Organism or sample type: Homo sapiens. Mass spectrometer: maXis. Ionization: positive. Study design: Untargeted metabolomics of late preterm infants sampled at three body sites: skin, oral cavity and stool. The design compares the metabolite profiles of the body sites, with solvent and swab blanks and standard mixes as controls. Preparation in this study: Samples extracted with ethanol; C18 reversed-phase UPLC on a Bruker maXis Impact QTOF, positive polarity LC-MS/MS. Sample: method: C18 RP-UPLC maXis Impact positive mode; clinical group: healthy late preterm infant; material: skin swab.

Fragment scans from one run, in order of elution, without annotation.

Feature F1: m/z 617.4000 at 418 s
LARGE [above 50% of base peak]	617.394
MEDIUM [10-50%]	614.384
SMALL [below 10%]	615.388 614.887 540.027 407.220 291.243 247.215 177.119 144.083 133.092 124.086 121.069 89.064

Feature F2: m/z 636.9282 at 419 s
LARGE [above 50% of base peak]	247.217 133.092 89.064
MEDIUM [10-50%]	633.445 451.250 407.221 337.117 291.245 177.120 166.097 165.098 147.087 144.083 121.070

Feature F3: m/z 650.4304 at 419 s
LARGE [above 50% of base peak]	337.119 247.216 133.091
MEDIUM [10-50%]	647.896 647.400 495.277 451.248 407.219 291.244 177.120 166.099 165.099 144.083 89.064

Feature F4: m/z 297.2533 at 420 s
LARGE [above 50% of base peak]	169.128
MEDIUM [10-50%]	279.242 170.133 155.149 135.122 109.106 107.089 95.089 81.074
SMALL [below 10%]	153.132 127.117 121.105 119.091 79.059

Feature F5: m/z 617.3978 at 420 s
LARGE [above 50% of base peak]	617.392
MEDIUM [10-50%]	614.383 319.236
SMALL [below 10%]	615.388 614.886 540.026 478.006 320.239 291.243 247.215 177.118 133.091 121.069 89.064

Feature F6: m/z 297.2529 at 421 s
LARGE [above 50% of base peak]	183.144 169.128
MEDIUM [10-50%]	251.245 170.134 169.164 155.148 135.122 121.106 109.106 107.089 95.089 93.075 81.074
SMALL [below 10%]	279.241

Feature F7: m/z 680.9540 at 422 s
LARGE [above 50% of base peak]	365.149
MEDIUM [10-50%]	677.467 451.245 366.151 337.117 291.243 247.215 177.118 166.096 165.097 144.082 133.091 121.069 89.063

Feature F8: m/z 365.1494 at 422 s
LARGE [above 50% of base peak]	365.150
MEDIUM [10-50%]	105.038
SMALL [below 10%]	243.109 133.091 89.062

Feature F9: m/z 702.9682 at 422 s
LARGE [above 50% of base peak]	365.150 247.213 133.091
MEDIUM [10-50%]	495.278 451.247 407.220 353.212 291.242 188.109 177.119 166.096 144.081 121.069 89.064

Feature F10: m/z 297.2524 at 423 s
LARGE [above 50% of base peak]	183.144
MEDIUM [10-50%]	251.246 169.165 169.127 153.131 109.104 95.089 81.074
SMALL [below 10%]	184.148 141.132 135.121 123.123 121.106 93.074

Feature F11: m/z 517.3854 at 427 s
LARGE [above 50% of base peak]	517.388
SMALL [below 10%]	515.334 514.814 495.276 451.244 407.222 227.134 177.118 166.093 147.082 144.080 133.090 121.069 89.063

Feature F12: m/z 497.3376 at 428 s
LARGE [above 50% of base peak]	497.337
MEDIUM [10-50%]	494.829 494.326
SMALL [below 10%]	495.334 472.816 451.249 375.207 277.106 241.225 177.119 144.081 133.090 89.064 85.105

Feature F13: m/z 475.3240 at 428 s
LARGE [above 50% of base peak]	473.362
MEDIUM [10-50%]	475.323 472.316
SMALL [below 10%]	472.816 133.090

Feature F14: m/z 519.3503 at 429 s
LARGE [above 50% of base peak]	519.351 517.389
MEDIUM [10-50%]	516.341
SMALL [below 10%]	516.844 133.089 89.064

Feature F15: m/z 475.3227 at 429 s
LARGE [above 50% of base peak]	475.322 473.361
MEDIUM [10-50%]	472.314
SMALL [below 10%]	472.813 133.091 89.064

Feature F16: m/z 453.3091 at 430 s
LARGE [above 50% of base peak]	453.309
MEDIUM [10-50%]	451.298 450.799 450.300
SMALL [below 10%]	451.792 428.285 277.104 251.085 241.226 233.080 207.064 133.090 89.062 85.106

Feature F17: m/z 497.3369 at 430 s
LARGE [above 50% of base peak]	497.336
MEDIUM [10-50%]	494.828 494.327
SMALL [below 10%]	495.830 495.332 472.319 277.104 251.086 241.222 177.117 144.083 133.090 89.063 85.104

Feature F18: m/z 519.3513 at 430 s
LARGE [above 50% of base peak]	519.349 517.388
MEDIUM [10-50%]	516.339
SMALL [below 10%]	516.844 177.118 166.096 133.090 89.064

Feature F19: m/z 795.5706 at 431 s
LARGE [above 50% of base peak]	795.570
SMALL [below 10%]	793.553 792.621 133.091

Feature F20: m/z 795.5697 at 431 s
LARGE [above 50% of base peak]	795.569
SMALL [below 10%]	793.551 792.616 133.089

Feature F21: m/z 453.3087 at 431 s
LARGE [above 50% of base peak]	453.308
MEDIUM [10-50%]	451.306 450.800 450.298 133.090
SMALL [below 10%]	451.797 428.288 289.169 275.123 251.090 241.224 177.118 89.063 85.105

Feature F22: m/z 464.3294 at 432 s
LARGE [above 50% of base peak]	133.091 89.064
MEDIUM [10-50%]	461.297 419.246 419.187 399.283 333.198 331.184 289.169 221.149 177.119 144.082 111.119 85.104

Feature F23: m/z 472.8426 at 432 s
LARGE [above 50% of base peak]	133.089 89.063
MEDIUM [10-50%]	471.338 471.304 450.293 277.105 251.089 239.064 233.078 221.053 207.061 177.118 124.085 85.107

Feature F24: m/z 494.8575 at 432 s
LARGE [above 50% of base peak]	177.117 133.089 89.063
MEDIUM [10-50%]	493.328 472.814 375.207 289.175 277.101 251.089 241.226 207.059 146.098 144.084 124.085

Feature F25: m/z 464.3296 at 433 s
LARGE [above 50% of base peak]	133.091 89.063
MEDIUM [10-50%]	461.303 451.216 433.210 415.193 377.221 375.206 333.197 318.215 289.173 283.187 177.117 85.101

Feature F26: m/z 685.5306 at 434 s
LARGE [above 50% of base peak]	683.455 177.117 133.090
MEDIUM [10-50%]	117.095 89.063
SMALL [below 10%]	682.451 619.462 503.323 315.299 221.145 183.214 178.123 99.121 85.105

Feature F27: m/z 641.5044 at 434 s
LARGE [above 50% of base peak]	639.426 133.090
MEDIUM [10-50%]	177.117 89.063
SMALL [below 10%]	639.906 638.434 261.229 221.146 183.218 175.100 134.092 113.136 85.105 71.090

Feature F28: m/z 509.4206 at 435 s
LARGE [above 50% of base peak]	507.346
MEDIUM [10-50%]	133.090 89.063
SMALL [below 10%]	177.118 85.104 71.089

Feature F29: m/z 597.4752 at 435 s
LARGE [above 50% of base peak]	595.401 133.090
MEDIUM [10-50%]	381.107 233.085 177.117 89.063 85.105
SMALL [below 10%]	479.183 415.263 221.146 149.064 134.094 113.136 111.121

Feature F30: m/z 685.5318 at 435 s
LARGE [above 50% of base peak]	177.118 133.090
MEDIUM [10-50%]	683.454 221.144 89.064
SMALL [below 10%]	355.296 315.301 175.100 134.092 131.074 117.094 99.120 87.048 85.103
